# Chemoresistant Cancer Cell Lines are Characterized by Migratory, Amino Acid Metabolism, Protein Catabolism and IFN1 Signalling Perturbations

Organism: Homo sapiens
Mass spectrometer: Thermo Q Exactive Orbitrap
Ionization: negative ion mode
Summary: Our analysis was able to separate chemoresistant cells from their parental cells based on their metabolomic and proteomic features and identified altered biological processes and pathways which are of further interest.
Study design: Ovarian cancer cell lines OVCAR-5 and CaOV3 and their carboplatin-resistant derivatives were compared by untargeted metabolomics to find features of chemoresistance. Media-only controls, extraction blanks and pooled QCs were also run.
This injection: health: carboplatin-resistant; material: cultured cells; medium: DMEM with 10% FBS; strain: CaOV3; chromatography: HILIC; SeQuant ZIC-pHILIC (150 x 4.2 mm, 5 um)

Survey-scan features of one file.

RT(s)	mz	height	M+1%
309	212.800	3.1e6	-
310	216.795	2.4e6	-
311	209.827	1.2e6	-
311	389.691	7.6e5	-
311	321.696	6.4e5	-
314	283.848	6.2e5	-
315	298.760	3.5e6	-
315	470.631	1.1e6	-
315	98.933	9.7e5	-
315	134.876	6.4e5	-
315	315.731	5.6e5	-
316	118.897	2.7e6	-
322	94.980	1.1e6	-
323	89.024	3.9e6	-
324	201.174	6.3e5	-
324	232.739	5.7e5	-
325	134.875	6.8e5	-
325	232.787	6.3e5	-
328	476.625	1.8e6	-
329	229.791	6.3e5	-
332	474.627	3.1e6	-
332	472.629	2.7e6	-
332	134.847	5.5e5	-
333	201.118	7.9e5	-
333	132.850	5.6e5	-
336	351.101	1.4e6	-
339	307.112	3.8e6	-
339	134.876	6.6e5	-
339	201.134	6.3e5	-
340	201.113	5.8e5	-
340	528.456	5.7e5	-
341	318.723	1.9e6	-
341	232.739	6.9e5	-
341	430.557	5.8e5	-
342	336.654	1.4e6	-
343	328.664	2.6e6	-
344	313.733	7.3e5	-
344	281.850	6.7e5	-
344	478.623	6.3e5	-
344	134.883	6.3e5	-
